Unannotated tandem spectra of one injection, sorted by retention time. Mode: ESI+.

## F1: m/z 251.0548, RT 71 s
#|mz|rel_int
1|147.0441|13
2|173.0235|7
3|175.0390|20
4|177.0547|35
5|190.0260|7
6|191.0339|26
7|205.0496|100
8|206.0534|8
9|219.0289|35
10|233.0446|68

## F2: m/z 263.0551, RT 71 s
#|mz|rel_int
1|147.0442|21
2|175.0391|37
3|189.0546|14
4|195.0289|100
5|207.0652|15
6|217.0496|27
7|227.0338|13
8|230.0211|18
9|235.0603|17
10|245.0444|41

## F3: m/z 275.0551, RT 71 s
#|mz|rel_int
1|159.0441|100
2|187.0391|81
3|204.0419|31
4|205.0496|49
5|215.0340|44
6|219.0653|82
7|233.0444|50
8|247.0602|44
9|260.0317|39
10|275.0551|54

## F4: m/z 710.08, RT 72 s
#|mz|rel_int
1|221.0442|19
2|281.9813|19
3|315.9657|12
4|321.9767|90
5|322.9843|100
6|333.9767|42
7|334.9844|53
8|339.9878|12
9|400.0088|14
10|418.0192|61

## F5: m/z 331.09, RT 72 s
#|mz|rel_int
1|181.0496|70
2|182.0529|100
3|192.0371|56
4|206.0527|63
5|210.0478|44
6|220.0681|54
7|222.0476|64
8|234.0475|84
9|248.0632|58
10|264.0583|51

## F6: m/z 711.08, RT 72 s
#|mz|rel_int
1|221.0441|12
2|307.9609|11
3|319.9612|7
4|321.9766|33
5|322.9842|100
6|323.9873|11
7|333.9766|15
8|334.9843|49
9|335.9887|8
10|418.0190|18

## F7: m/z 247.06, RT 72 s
#|mz|rel_int
1|131.0490|24
2|159.0439|100
3|186.9275|23
4|187.0387|100
5|191.0701|27
6|204.0415|51
7|215.0336|77
8|219.0649|99
9|232.0361|32
10|247.0598|68

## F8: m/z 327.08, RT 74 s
#|mz|rel_int
1|132.0544|18
2|162.0307|2
3|173.0214|2
4|174.0284|56
5|175.0362|20
6|176.0438|13
7|177.0516|4
8|190.0260|4
9|208.0362|5
10|327.0833|100

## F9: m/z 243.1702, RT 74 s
#|mz|rel_int
1|67.0548|1
2|85.0652|40
3|96.0811|2
4|113.0599|30
5|114.0914|100
6|115.0947|4
7|131.1178|14
8|208.1330|3
9|225.1589|1
10|243.1699|2

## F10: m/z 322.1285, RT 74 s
#|mz|rel_int
1|79.0547|51
2|91.0546|28
3|95.0494|11
4|123.0441|93
5|133.0282|23
6|149.0231|17
7|151.0388|100
8|183.0803|11
9|195.0805|5
10|269.0809|6

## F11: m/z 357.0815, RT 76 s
#|mz|rel_int
1|85.0288|66
2|167.0336|57
3|181.0130|49
4|183.0286|58
5|195.0286|48
6|205.0493|52
7|219.0286|77
8|221.0443|41
9|233.0441|89
10|249.0390|100

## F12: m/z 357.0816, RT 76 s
#|mz|rel_int
1|85.0288|79
2|167.0337|58
3|177.0182|43
4|181.0131|47
5|183.0287|63
6|195.0285|49
7|205.0493|57
8|219.0286|73
9|233.0441|90
10|249.0390|100

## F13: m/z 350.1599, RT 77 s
#|mz|rel_int
1|199.9956|9
2|238.9620|10
3|265.9501|14
4|266.9583|100
5|279.9656|13
6|282.9536|11
7|283.9612|46
8|284.9684|33
9|307.9605|60
10|308.9662|12

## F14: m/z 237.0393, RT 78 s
#|mz|rel_int
1|135.0444|4
2|147.0443|13
3|163.0391|35
4|175.0393|5
5|191.0341|100
6|192.0376|7
7|209.0446|4
8|219.0291|74
9|220.0324|5
10|237.0393|4

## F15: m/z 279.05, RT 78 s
#|mz|rel_int
1|159.0443|28
2|187.0392|28
3|191.0341|29
4|205.0498|100
5|207.0290|34
6|215.0341|75
7|233.0447|90
8|243.0290|80
9|249.0396|55
10|261.0396|59

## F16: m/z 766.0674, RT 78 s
#|mz|rel_int
1|266.9585|43
2|284.9687|16
3|307.9611|57
4|308.9690|100
5|320.9687|16
6|325.9724|12
7|334.9842|13
8|413.9667|40
9|441.9618|76
10|455.9771|13

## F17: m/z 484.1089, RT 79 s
#|mz|rel_int
1|153.0184|100
2|181.0135|8
3|183.0291|6
4|191.0346|11
5|205.0493|4
6|209.0455|10
7|219.0291|33
8|233.0449|6
9|237.0394|8
10|249.0395|26

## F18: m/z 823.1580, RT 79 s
#|mz|rel_int
1|153.0184|100
2|181.0134|11
3|183.0293|7
4|191.0340|11
5|209.0448|8
6|219.0290|32
7|233.0452|12
8|237.0394|14
9|249.0397|29
10|261.0397|10

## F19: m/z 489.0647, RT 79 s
#|mz|rel_int
1|192.9618|79
2|204.9624|23
3|218.9776|21
4|266.9591|87
5|284.9691|35
6|297.9594|26
7|307.9622|73
8|308.9680|100
9|325.9511|33
10|489.0649|59

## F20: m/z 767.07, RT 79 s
#|mz|rel_int
1|266.9587|54
2|283.9614|12
3|284.9695|24
4|307.9615|35
5|308.9691|100
6|320.9700|15
7|334.9850|15
8|413.9675|22
9|441.9620|40
10|442.9649|15

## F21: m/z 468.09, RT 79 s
#|mz|rel_int
1|153.0183|100
2|154.0216|12
3|181.0132|14
4|183.0290|8
5|191.0339|18
6|205.0497|6
7|209.0446|8
8|219.0289|27
9|220.0323|5
10|249.0394|12

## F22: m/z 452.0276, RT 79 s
#|mz|rel_int
1|265.9494|8
2|266.9586|96
3|267.9631|13
4|279.9664|11
5|280.9380|8
6|283.9611|23
7|284.9687|31
8|307.9614|100
9|308.9674|71
10|325.9709|16

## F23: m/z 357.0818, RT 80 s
#|mz|rel_int
1|85.0288|71
2|167.0337|81
3|177.0181|62
4|191.0337|79
5|195.0288|64
6|205.0493|56
7|219.0287|100
8|233.0443|89
9|243.0286|40
10|261.0391|76

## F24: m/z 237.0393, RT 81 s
#|mz|rel_int
1|55.9351|5
2|147.0440|13
3|163.0387|32
4|175.0386|5
5|191.0337|100
6|192.0374|7
7|209.0445|5
8|213.9225|7
9|219.0286|75
10|220.0323|6

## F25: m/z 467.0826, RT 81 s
#|mz|rel_int
1|153.0181|100
2|179.0338|5
3|181.0126|13
4|183.0287|7
5|191.0338|17
6|205.0500|6
7|209.0441|7
8|219.0286|27
9|233.0446|6
10|249.0395|15

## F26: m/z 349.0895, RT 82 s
#|mz|rel_int
1|97.0127|2
2|98.0166|2
3|155.1741|2
4|185.0419|100
5|186.0451|3
6|187.0364|38
7|266.9594|2
8|349.0931|16

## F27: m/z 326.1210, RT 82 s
#|mz|rel_int
1|89.0600|40
2|129.8836|3
3|133.0857|6
4|204.2550|3
5|326.1210|100

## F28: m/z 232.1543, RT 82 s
#|mz|rel_int
1|55.0549|5
2|69.0703|3
3|96.0812|4
4|101.0601|4
5|114.0915|100
6|115.0755|4
7|115.0948|4
8|132.1019|17
9|205.0494|5
10|214.1435|27

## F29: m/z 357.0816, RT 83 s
#|mz|rel_int
1|85.0288|64
2|167.0337|73
3|177.0182|56
4|191.0338|77
5|195.0287|58
6|205.0491|54
7|207.0288|47
8|219.0286|100
9|233.0440|96
10|261.0390|79

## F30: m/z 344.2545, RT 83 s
#|mz|rel_int
1|89.0600|4
2|96.0811|6
3|114.0914|100
4|131.1178|21
5|214.1437|4
6|227.1751|35
7|228.1591|13
8|244.2017|14
9|326.2435|15
10|327.2261|13

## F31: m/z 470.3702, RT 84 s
#|mz|rel_int
1|96.0811|22
2|114.0914|100
3|209.1646|47
4|227.1750|88
5|244.2016|49
6|322.2484|36
7|340.2585|38
8|357.2856|51
9|453.3426|24
10|470.3701|47

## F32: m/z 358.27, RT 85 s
#|mz|rel_int
1|96.0811|11
2|114.0914|100
3|132.1017|14
4|209.1645|13
5|227.1750|37
6|228.1591|75
7|245.1857|39
8|340.2591|14
9|341.2422|21
10|358.2696|25

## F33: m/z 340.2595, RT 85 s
#|mz|rel_int
1|69.0704|14
2|96.0811|77
3|113.1075|33
4|114.0915|88
5|209.1647|100
6|226.1911|12
7|227.1752|49
8|228.1592|10
9|322.2487|30
10|340.2587|61

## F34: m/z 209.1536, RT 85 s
#|mz|rel_int
1|55.0549|29
2|83.0496|53
3|83.0859|27
4|95.0495|32
5|107.0857|30
6|121.1012|100
7|151.1117|20
8|163.1481|22
9|167.1429|37
10|203.9382|22

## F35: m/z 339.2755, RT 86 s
#|mz|rel_int
1|69.0703|1
2|96.0811|12
3|113.1075|4
4|114.0914|29
5|131.1178|2
6|209.1649|9
7|226.1910|4
8|227.1752|14
9|322.2486|2
10|339.2751|100

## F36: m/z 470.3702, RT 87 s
#|mz|rel_int
1|96.0810|20
2|114.0914|100
3|209.1645|47
4|227.1750|82
5|244.2015|44
6|322.2483|31
7|340.2586|41
8|357.2854|56
9|453.3426|28
10|470.3697|53

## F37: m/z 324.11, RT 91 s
#|mz|rel_int
1|114.0913|48
2|152.1068|80
3|194.1172|52
4|228.9296|100
5|245.9315|26
6|246.9383|50
7|263.9411|90
8|280.8048|26

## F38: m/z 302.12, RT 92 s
#|mz|rel_int
1|61.0112|4
2|62.0191|88
3|71.9295|5
4|85.0285|5
5|114.0914|100
6|115.0949|53
7|132.1213|5
8|151.9584|11
9|161.9429|13
10|223.9435|16

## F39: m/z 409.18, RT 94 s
#|mz|rel_int
1|57.9983|1
2|64.0973|12
3|65.8857|1
4|203.0530|1
5|379.9914|1
6|390.7150|2
7|409.1826|100

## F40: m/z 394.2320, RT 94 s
#|mz|rel_int
1|79.0467|1
2|139.8384|1
3|178.8099|1
4|266.1835|26
5|266.2112|1
6|267.1864|1
7|270.9012|1
8|376.2198|1
9|377.2047|1
10|394.2311|100

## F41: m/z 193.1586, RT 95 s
#|mz|rel_int
1|55.0548|26
2|69.0704|18
3|81.0702|38
4|83.0495|100
5|95.0857|19
6|109.1013|25
7|133.1009|17
8|135.1165|19
9|137.0957|28
10|193.1581|24

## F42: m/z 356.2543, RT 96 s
#|mz|rel_int
1|85.0652|9
2|96.0811|7
3|113.0597|8
4|114.0914|100
5|115.0948|3
6|131.1178|11
7|190.1225|4
8|208.1329|17
9|227.1749|12
10|244.2014|5

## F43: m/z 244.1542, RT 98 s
#|mz|rel_int
1|85.0652|70
2|86.0684|2
3|96.0812|2
4|113.0598|43
5|114.0914|100
6|115.0752|2
7|115.0948|4
8|132.1018|17
9|166.9955|2
10|185.0056|1

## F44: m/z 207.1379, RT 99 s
#|mz|rel_int
1|95.0858|100
2|107.0858|18
3|119.0856|24
4|121.1013|18
5|123.0805|78
6|147.1167|17
7|149.0959|44
8|161.1324|27
9|189.1272|20
10|207.1377|25

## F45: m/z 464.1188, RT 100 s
#|mz|rel_int
1|63.8868|4
2|63.8906|7
3|122.0601|14
4|123.0446|6
5|124.0393|4
6|150.0548|100
7|151.0586|4
8|153.0180|56
9|192.0653|38
10|294.0968|4

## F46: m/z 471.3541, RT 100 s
#|mz|rel_int
1|114.0914|100
2|209.1645|38
3|227.1750|51
4|228.1591|78
5|245.1856|46
6|340.2592|30
7|341.2420|38
8|358.2694|56
9|453.3430|35
10|471.3535|46

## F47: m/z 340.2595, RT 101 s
#|mz|rel_int
1|69.0704|14
2|96.0810|80
3|113.1074|35
4|114.0914|86
5|209.1645|100
6|226.1912|12
7|227.1749|49
8|228.1588|11
9|322.2483|31
10|340.2588|73

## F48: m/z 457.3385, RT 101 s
#|mz|rel_int
1|63.9294|26
2|96.0812|11
3|114.0914|100
4|131.1181|15
5|227.1751|45
6|228.1590|20
7|244.2013|20
8|327.2283|12
9|340.2598|12
10|439.3279|15

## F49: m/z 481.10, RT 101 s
#|mz|rel_int
1|153.0180|100
2|167.0336|11
3|191.0338|15
4|195.0285|17
5|197.0444|12
6|205.0491|11
7|219.0645|7
8|233.0441|26
9|245.0440|9
10|263.0548|17

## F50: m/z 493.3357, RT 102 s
#|mz|rel_int
1|64.0465|9
2|188.2272|1
3|264.8743|1
4|267.1674|1
5|311.0831|1
6|362.2440|1
7|379.2679|13
8|380.2585|1
9|475.3246|1
10|493.3370|100

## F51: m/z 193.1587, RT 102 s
#|mz|rel_int
1|55.0549|19
2|69.0704|17
3|81.0703|32
4|83.0495|100
5|95.0857|20
6|109.1013|28
7|135.1166|17
8|137.0960|21
9|175.1479|15
10|193.1586|30

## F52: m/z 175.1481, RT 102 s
#|mz|rel_int
1|69.0704|14
2|81.0703|16
3|91.0544|6
4|95.0858|10
5|105.0701|22
6|107.0857|9
7|119.0855|63
8|133.1010|60
9|147.1165|14
10|175.1479|100

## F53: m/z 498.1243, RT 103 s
#|mz|rel_int
1|114.0913|13
2|153.0181|100
3|191.0339|25
4|195.0281|18
5|197.0444|15
6|223.0600|14
7|233.0439|39
8|235.0602|12
9|251.0553|29
10|263.0549|36

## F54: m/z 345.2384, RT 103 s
#|mz|rel_int
1|55.0548|3
2|69.0704|4
3|96.0810|7
4|114.0914|100
5|132.1018|14
6|227.1746|8
7|228.1590|56
8|229.1626|3
9|245.1857|16
10|327.2273|22

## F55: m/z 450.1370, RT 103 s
#|mz|rel_int
1|130.9163|3
2|148.1366|4
3|157.0471|3
4|195.0301|3
5|301.0885|30
6|307.9593|3
7|334.0885|12
8|337.7069|3
9|393.2094|6
10|450.1364|100

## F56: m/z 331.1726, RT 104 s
#|mz|rel_int
1|132.0420|6
2|169.0494|10
3|192.1009|26
4|331.1719|100

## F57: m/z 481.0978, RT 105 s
#|mz|rel_int
1|63.9293|23
2|137.0595|9
3|153.0179|100
4|191.0335|16
5|195.0288|15
6|197.0442|12
7|205.0493|11
8|233.0442|26
9|263.0549|15
10|319.0450|10

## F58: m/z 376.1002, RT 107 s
#|mz|rel_int
1|54.0075|5
2|61.0448|6
3|63.9910|100
4|117.0224|6
5|145.0255|89
6|150.8151|6
7|227.0520|34
8|376.0991|14

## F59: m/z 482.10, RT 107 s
#|mz|rel_int
1|85.0287|5
2|153.0179|100
3|154.0212|11
4|181.0492|11
5|205.0490|3
6|209.0439|3
7|221.0443|3
8|233.0435|4
9|247.0594|4
10|275.0546|5

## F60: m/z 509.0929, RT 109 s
#|mz|rel_int
1|153.0181|100
2|154.0213|5
3|181.0130|12
4|191.0337|18
5|205.0492|5
6|209.0442|11
7|219.0286|21
8|233.0443|11
9|237.0391|12
10|261.0390|13

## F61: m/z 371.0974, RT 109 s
#|mz|rel_int
1|85.0288|56
2|177.0182|36
3|181.0492|63
4|191.0335|41
5|205.0493|72
6|209.0443|47
7|219.0647|49
8|233.0442|100
9|247.0597|77
10|275.0544|65

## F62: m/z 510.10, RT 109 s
#|mz|rel_int
1|153.0180|100
2|154.0214|12
3|181.0128|12
4|191.0336|18
5|205.0492|4
6|209.0443|9
7|219.0285|21
8|233.0441|10
9|237.0390|10
10|261.0389|11

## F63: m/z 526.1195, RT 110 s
#|mz|rel_int
1|153.0181|100
2|154.0214|4
3|181.0135|10
4|191.0336|13
5|209.0444|10
6|219.0286|19
7|233.0435|10
8|237.0389|21
9|261.0396|15
10|279.0497|5

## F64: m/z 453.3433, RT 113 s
#|mz|rel_int
1|96.0811|39
2|113.1075|19
3|114.0915|100
4|209.1647|91
5|226.1911|26
6|227.1751|18
7|228.1593|34
8|322.2485|44
9|340.2590|11
10|453.3434|34

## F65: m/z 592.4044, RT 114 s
#|mz|rel_int
1|63.8964|15
2|63.9001|9
3|75.8993|1
4|102.0059|2
5|195.0290|8
6|592.4039|100

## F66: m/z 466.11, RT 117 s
#|mz|rel_int
1|61.0288|2
2|69.0339|4
3|85.0288|15
4|97.0285|4
5|114.0914|3
6|127.0389|2
7|303.0494|100
8|304.0526|33
9|305.0547|4

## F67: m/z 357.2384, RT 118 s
#|mz|rel_int
1|85.0652|22
2|96.0810|13
3|113.0599|15
4|114.0915|100
5|132.1019|12
6|190.1225|7
7|208.1331|19
8|227.1750|7
9|228.1593|23
10|245.1856|9

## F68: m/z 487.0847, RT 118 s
#|mz|rel_int
1|51.0777|3
2|97.0285|4
3|175.7996|3
4|185.0422|41
5|276.7903|3
6|300.7563|3
7|324.0235|100
8|325.0309|40
9|335.0927|4
10|487.0849|18

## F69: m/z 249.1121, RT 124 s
#|mz|rel_int
1|129.0699|21
2|131.0855|34
3|157.0646|19
4|159.0803|74
5|161.0958|23
6|187.0751|54
7|189.0908|27
8|204.0779|34
9|231.1010|21
10|249.1118|100

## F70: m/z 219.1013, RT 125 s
#|mz|rel_int
1|129.0698|13
2|131.0854|30
3|141.0697|17
4|157.0646|19
5|159.0802|31
6|169.0645|15
7|174.0673|47
8|189.0908|100
9|201.0908|38
10|219.1013|44

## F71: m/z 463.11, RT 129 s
#|mz|rel_int
1|85.0288|3
2|91.0546|3
3|119.0493|11
4|120.0526|5
5|147.0439|100
6|148.0472|64
7|149.0493|9
8|167.0337|6
9|168.0371|3
10|195.0287|2

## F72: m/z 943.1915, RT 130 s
#|mz|rel_int
1|147.0445|100
2|148.0475|7
3|169.0270|4
4|217.0113|4
5|281.0139|12
6|289.0683|4
7|381.0465|6
8|395.0627|6
9|483.0913|100
10|484.0940|7

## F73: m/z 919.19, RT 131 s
#|mz|rel_int
1|63.9071|15
2|85.0286|5
3|147.0438|14
4|169.0467|28
5|324.0230|7
6|325.0308|100
7|326.0349|9
8|471.0898|9
9|627.0586|23
10|628.0596|5

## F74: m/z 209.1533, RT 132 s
#|mz|rel_int
1|69.0341|8
2|107.0857|9
3|109.0649|11
4|121.1011|14
5|123.0806|8
6|149.0960|9
7|151.1115|8
8|165.1272|100
9|166.1304|8
10|209.1532|18

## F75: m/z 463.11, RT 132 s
#|mz|rel_int
1|114.0913|24
2|119.0491|11
3|120.0525|6
4|147.0437|100
5|148.0470|61
6|149.0491|9
7|167.0335|4
8|209.1644|4
9|228.1591|4
10|322.2475|3

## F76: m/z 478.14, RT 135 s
#|mz|rel_int
1|85.0289|12
2|97.0290|3
3|106.0904|2
4|147.0440|54
5|148.0476|3
6|153.0167|2
7|302.0422|3
8|317.0653|100
9|333.0618|6
10|460.2782|2

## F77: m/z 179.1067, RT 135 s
#|mz|rel_int
1|93.0703|11
2|95.0860|5
3|105.0702|8
4|107.0858|30
5|109.1014|7
6|123.1171|6
7|133.1012|53
8|134.9563|6
9|161.0960|27
10|179.1066|100

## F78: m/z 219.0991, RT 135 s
#|mz|rel_int
1|63.9110|34
2|134.9558|10
3|150.9510|13
4|152.9664|8
5|174.0675|11
6|189.0914|16
7|191.0338|14
8|192.9620|11
9|201.0913|5
10|219.0993|100

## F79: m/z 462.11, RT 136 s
#|mz|rel_int
1|91.0547|2
2|96.0811|2
3|114.0915|20
4|119.0493|10
5|147.0440|100
6|148.0473|15
7|167.0337|3
8|209.1648|3
9|228.1589|4
10|322.2481|2

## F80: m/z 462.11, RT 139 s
#|mz|rel_int
1|91.0546|2
2|96.0811|2
3|114.0915|18
4|119.0493|11
5|147.0439|100
6|148.0472|14
7|167.0338|4
8|209.1647|3
9|228.1593|3
10|322.2480|2

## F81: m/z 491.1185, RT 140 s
#|mz|rel_int
1|145.0282|49
2|163.0387|3
3|177.0544|100
4|178.0579|7
5|181.0129|7
6|183.0288|3
7|191.0337|8
8|209.0440|4
9|219.0285|16
10|233.0440|3

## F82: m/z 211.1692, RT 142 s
#|mz|rel_int
1|69.0704|16
2|81.0703|14
3|95.0858|32
4|107.0857|18
5|109.1013|100
6|119.0856|20
7|133.1011|19
8|135.1167|78
9|137.0959|16
10|175.1479|17

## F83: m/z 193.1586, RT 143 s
#|mz|rel_int
1|95.0858|47
2|107.0857|36
3|109.1013|75
4|119.0856|45
5|121.1012|35
6|123.0805|34
7|133.1010|39
8|135.1167|100
9|175.1480|48
10|193.1586|77

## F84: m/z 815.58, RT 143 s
#|mz|rel_int
1|576.9316|1
2|605.9515|1
3|815.5807|100

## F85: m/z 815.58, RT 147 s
#|mz|rel_int
1|64.0146|2
2|64.0187|12
3|64.0209|2
4|116.8797|1
5|233.9039|1
6|320.0660|1
7|345.8899|1
8|815.5804|100

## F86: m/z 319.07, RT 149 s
#|mz|rel_int
1|139.0389|4
2|153.0181|6
3|258.0475|7
4|275.0500|10
5|286.0424|21
6|287.0446|7
7|302.0418|5
8|303.0453|73
9|304.0471|22
10|319.0708|100

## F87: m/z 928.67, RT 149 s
#|mz|rel_int
1|927.6614|91
2|928.6644|100

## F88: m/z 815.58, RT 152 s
#|mz|rel_int
1|124.9728|1
2|268.0440|1
3|270.2729|1
4|355.9396|1
5|464.6522|1
6|815.5795|100

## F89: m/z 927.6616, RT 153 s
#|mz|rel_int
1|64.3362|3
2|927.6605|100

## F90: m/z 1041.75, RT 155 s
#|mz|rel_int
1|1040.2877|1
2|1040.7451|87
3|1041.7477|100

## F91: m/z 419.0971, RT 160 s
#|mz|rel_int
1|105.0336|100
2|114.0913|13
3|181.0127|24
4|183.0285|9
5|191.0334|27
6|209.0432|12
7|219.0281|33
8|221.0447|12
9|233.0436|10
10|249.0384|19

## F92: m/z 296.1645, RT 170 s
#|mz|rel_int
1|58.0657|68
2|64.0943|7
3|64.0970|42
4|191.0847|45
5|218.8680|13
6|219.0799|100
7|220.0836|16
8|235.1303|6
9|251.1057|79
10|296.1631|5

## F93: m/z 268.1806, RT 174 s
#|mz|rel_int
1|64.0423|9
2|74.0968|100
3|75.1002|3
4|175.1223|11
5|195.0912|43
6|196.0946|3
7|268.1798|15

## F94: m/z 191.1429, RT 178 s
#|mz|rel_int
1|71.0496|22
2|107.0857|53
3|109.1013|83
4|121.1012|40
5|131.0854|42
6|133.1011|31
7|135.0803|56
8|147.1166|24
9|173.1323|48
10|191.1428|100

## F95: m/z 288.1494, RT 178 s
#|mz|rel_int
1|92.0497|1
2|94.0654|10
3|195.0914|100
4|196.0949|7
5|288.1490|68

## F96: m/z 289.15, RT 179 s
#|mz|rel_int
1|92.0496|2
2|94.0653|9
3|195.0914|100
4|196.0948|22
5|289.1522|20

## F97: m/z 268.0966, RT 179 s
#|mz|rel_int
1|74.0969|54
2|95.0493|14
3|106.0654|12
4|107.0493|79
5|134.0599|29
6|135.0439|27
7|195.0915|24
8|222.0907|38
9|250.0858|100
10|268.0970|14

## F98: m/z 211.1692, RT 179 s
#|mz|rel_int
1|69.0703|17
2|95.0858|32
3|107.0857|21
4|109.0649|22
5|109.1012|100
6|119.0856|23
7|133.1011|18
8|135.1166|79
9|137.0960|20
10|175.1481|18

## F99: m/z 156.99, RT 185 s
#|mz|rel_int
1|53.9397|9
2|74.9379|29
3|78.9974|12
4|92.9483|10
5|97.0077|27
6|106.9920|66
7|115.9640|100
8|125.0023|90
9|126.9552|14
10|133.9743|18

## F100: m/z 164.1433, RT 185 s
#|mz|rel_int
1|55.9350|10
2|72.9375|11
3|84.9598|4
4|90.9479|9
5|105.9347|3
6|113.9636|46
7|131.9739|16
8|135.9451|3
9|147.0436|8
10|164.1428|100

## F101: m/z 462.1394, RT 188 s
#|mz|rel_int
1|114.0912|38
2|119.0493|9
3|131.0486|66
4|147.0437|100
5|148.0471|13
6|209.0444|8
7|219.0288|10
8|233.0433|9
9|249.0381|11
10|426.4633|6

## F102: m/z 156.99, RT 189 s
#|mz|rel_int
1|53.9397|8
2|74.9379|32
3|78.9974|11
4|92.9483|11
5|97.0077|28
6|106.9920|65
7|115.9640|100
8|125.0023|90
9|126.9552|13
10|133.9744|22

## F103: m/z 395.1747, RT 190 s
#|mz|rel_int
1|57.0704|2
2|63.9672|14
3|96.0809|2
4|98.0966|100
5|99.0998|3
6|182.1535|13
7|294.0884|2
8|311.1164|48
9|312.1201|2
10|335.1813|2

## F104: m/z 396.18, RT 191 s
#|mz|rel_int
1|57.0704|3
2|96.0810|3
3|98.0965|100
4|99.0997|10
5|114.0912|3
6|182.1533|15
7|183.1556|3
8|311.1162|43
9|312.1187|13
10|313.1143|2

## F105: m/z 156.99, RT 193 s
#|mz|rel_int
1|53.9397|9
2|74.9380|34
3|78.9974|13
4|92.9482|11
5|97.0078|26
6|106.9920|67
7|115.9641|100
8|125.0024|90
9|126.9554|14
10|133.9744|21

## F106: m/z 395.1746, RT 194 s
#|mz|rel_int
1|57.0704|2
2|85.0652|1
3|96.0809|3
4|98.0966|100
5|99.0997|3
6|182.1536|16
7|214.0279|1
8|294.0894|2
9|311.1165|56
10|312.1193|4

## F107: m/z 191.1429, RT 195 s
#|mz|rel_int
1|71.0496|61
2|105.0700|39
3|107.0856|99
4|109.1013|93
5|121.1011|84
6|131.0853|53
7|133.1010|52
8|147.1167|42
9|173.1322|67
10|191.1427|100

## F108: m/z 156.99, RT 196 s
#|mz|rel_int
1|53.9397|8
2|74.9379|31
3|78.9974|9
4|92.9483|10
5|97.0078|25
6|106.9920|58
7|115.9640|100
8|125.0024|79
9|126.9554|11
10|133.9743|21

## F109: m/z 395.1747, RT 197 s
#|mz|rel_int
1|57.0704|3
2|85.0652|2
3|96.0810|3
4|98.0966|100
5|99.0997|2
6|182.1534|17
7|294.0886|2
8|311.1165|49
9|312.1205|4

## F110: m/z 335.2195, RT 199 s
#|mz|rel_int
1|277.1770|37
2|317.2065|12
3|335.2187|100

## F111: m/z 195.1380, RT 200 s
#|mz|rel_int
1|67.0547|53
2|81.0702|100
3|91.0544|27
4|93.0701|60
5|95.0858|44
6|107.0855|33
7|118.9248|31
8|133.1010|54
9|135.1167|62
10|159.1165|28

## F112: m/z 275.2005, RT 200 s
#|mz|rel_int
1|81.0703|39
2|91.0545|42
3|93.0701|35
4|95.0857|30
5|105.0700|74
6|107.0856|38
7|119.0855|71
8|133.1010|100
9|147.1165|55
10|275.1999|62

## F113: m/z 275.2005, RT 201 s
#|mz|rel_int
1|67.0548|30
2|81.0702|44
3|91.0545|42
4|93.0702|32
5|105.0700|75
6|107.0857|40
7|119.0855|66
8|133.1010|100
9|147.1165|55
10|275.2000|85

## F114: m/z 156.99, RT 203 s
#|mz|rel_int
1|53.9397|9
2|74.9380|31
3|78.9974|11
4|92.9483|10
5|97.0078|26
6|106.9920|62
7|115.9641|100
8|125.0024|86
9|126.9553|11
10|133.9743|20

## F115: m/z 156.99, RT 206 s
#|mz|rel_int
1|53.9397|8
2|74.9380|30
3|78.9974|9
4|92.9484|11
5|97.0078|21
6|106.9920|54
7|115.9641|100
8|125.0024|75
9|126.9552|10
10|133.9744|21

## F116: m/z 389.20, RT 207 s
#|mz|rel_int
1|64.0442|37
2|64.0480|16
3|151.0753|15
4|175.0752|100
5|175.1108|27
6|181.0857|18
7|192.0780|21
8|195.1016|33
9|203.1063|52
10|207.1016|15

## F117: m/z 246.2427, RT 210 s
#|mz|rel_int
1|57.0704|2
2|70.0654|2
3|88.0760|12
4|102.0912|2
5|106.0862|11
6|171.1154|1
7|212.8971|1
8|223.9175|2
9|228.2317|9
10|246.2420|100

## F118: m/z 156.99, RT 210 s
#|mz|rel_int
1|53.9397|7
2|74.9380|31
3|78.9974|11
4|92.9483|11
5|97.0078|22
6|106.9920|57
7|115.9641|100
8|125.0024|77
9|126.9552|11
10|133.9744|21

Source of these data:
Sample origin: Euphorbiaceae
Instrument: Q-Exactive Plus
Study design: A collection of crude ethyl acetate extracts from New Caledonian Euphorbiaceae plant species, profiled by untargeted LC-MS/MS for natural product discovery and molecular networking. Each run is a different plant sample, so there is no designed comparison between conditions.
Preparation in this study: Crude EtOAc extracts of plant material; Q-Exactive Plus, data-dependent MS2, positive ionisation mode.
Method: Q-Exactive Plus, ddMS2, positive mode
Extract: ethyl acetate
Material: plant crude extract
Setting: New Caledonia
Title: New Caledonian Euphorbiaceae part1
Keywords: euphorbiaceae, new-caledonia
